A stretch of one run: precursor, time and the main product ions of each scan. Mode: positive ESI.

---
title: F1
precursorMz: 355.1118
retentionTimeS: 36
moz: [117.034, 135.045, 145.030, 163.041, 164.042]
intensity: [0.068, 0.234, 0.217, 1.000, 0.103]

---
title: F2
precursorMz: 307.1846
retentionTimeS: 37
moz: [114.111, 117.019, 117.033, 145.029, 149.059, 150.065, 177.012, 177.055, 178.057, 179.059]
intensity: [0.046, 0.056, 0.077, 0.700, 0.097, 0.047, 0.079, 1.000, 0.220, 0.049]

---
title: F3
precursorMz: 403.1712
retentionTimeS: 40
moz: [93.047, 115.966, 117.962, 133.976, 135.969, 149.987, 151.984, 176.984, 196.026, 210.010, 247.930, 303.993, 311.941, 331.954, 337.206, 339.221, 356.974, 373.952]
intensity: [0.394, 0.970, 0.660, 0.714, 0.429, 0.547, 0.478, 0.468, 0.389, 0.394, 0.443, 0.384, 0.429, 0.547, 1.000, 0.709, 0.394, 0.453]

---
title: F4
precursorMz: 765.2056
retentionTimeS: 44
moz: [185.041, 317.087, 324.031, 325.031, 331.101, 347.076, 419.024, 463.046, 463.142, 464.149, 465.139, 540.014, 602.021, 622.050, 633.121, 677.958, 695.987, 721.967]
intensity: [0.044, 0.078, 0.056, 0.129, 0.099, 0.042, 0.045, 0.048, 1.000, 0.262, 0.048, 0.051, 0.081, 0.051, 0.048, 0.068, 0.062, 0.083]

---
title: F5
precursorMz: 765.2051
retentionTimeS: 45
moz: [317.077, 325.025, 331.102, 463.145, 464.149, 465.152, 602.037, 622.026, 677.979, 695.990]
intensity: [0.061, 0.032, 0.035, 1.000, 0.160, 0.040, 0.048, 0.034, 0.041, 0.031]

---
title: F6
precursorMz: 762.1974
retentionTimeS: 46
moz: [219.018, 261.103, 303.055, 317.081, 325.033, 331.095, 365.077, 395.027, 419.031, 463.143, 464.145, 602.017, 622.020, 631.092, 649.105, 677.957, 721.949, 739.963]
intensity: [0.056, 0.047, 0.084, 0.049, 0.088, 0.057, 0.042, 0.041, 0.056, 1.000, 0.078, 0.058, 0.049, 0.070, 0.054, 0.066, 0.071, 0.057]

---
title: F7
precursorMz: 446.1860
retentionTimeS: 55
moz: [102.097, 119.052, 121.066, 147.047, 191.128, 215.986, 284.129, 285.123]
intensity: [0.044, 0.076, 0.111, 1.000, 0.059, 0.045, 0.186, 0.048]

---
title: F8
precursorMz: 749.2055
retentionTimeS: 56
moz: [129.054, 156.047, 287.060, 308.037, 316.112, 317.087, 463.072, 463.144, 464.143, 518.008, 602.022, 603.160, 622.038, 705.995, 706.992, 749.195]
intensity: [0.057, 0.046, 0.055, 0.073, 0.052, 0.106, 0.046, 1.000, 0.169, 0.050, 0.100, 0.071, 0.085, 0.081, 0.056, 0.800]

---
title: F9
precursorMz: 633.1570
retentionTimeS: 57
moz: [201.009, 203.025, 219.019, 237.028, 303.050, 304.052, 324.022, 325.033, 331.100, 332.105, 340.997, 377.017, 395.030, 396.038, 419.030, 503.054, 622.027, 631.100]
intensity: [0.062, 0.063, 0.112, 0.054, 0.461, 0.103, 0.106, 0.239, 1.000, 0.141, 0.053, 0.159, 0.167, 0.048, 0.083, 0.072, 0.219, 0.082]

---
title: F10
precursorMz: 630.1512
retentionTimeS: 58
moz: [158.998, 177.012, 201.012, 203.023, 219.017, 237.028, 303.051, 304.054, 324.025, 325.034, 331.100, 340.995, 347.064, 377.018, 395.027, 419.030, 485.034, 503.046]
intensity: [0.061, 0.086, 0.093, 0.104, 0.233, 0.089, 1.000, 0.182, 0.143, 0.152, 0.869, 0.062, 0.078, 0.219, 0.234, 0.132, 0.113, 0.156]

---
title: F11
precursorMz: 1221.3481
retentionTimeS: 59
moz: [303.050, 304.053, 465.100, 466.104]
intensity: [1.000, 0.154, 0.110, 0.032]

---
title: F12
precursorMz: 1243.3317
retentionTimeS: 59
moz: [303.049, 633.141, 634.141, 635.148, 649.103]
intensity: [0.146, 1.000, 0.291, 0.063, 0.037]

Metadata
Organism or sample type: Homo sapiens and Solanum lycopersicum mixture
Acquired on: maXis
Sample: material: mixture of human serum (NIST SRM 1950), human fecal extracts and tomato seedling extract; serum percent: 0; extract: 70/30 methanol/water, SPE Oasis HLB
Data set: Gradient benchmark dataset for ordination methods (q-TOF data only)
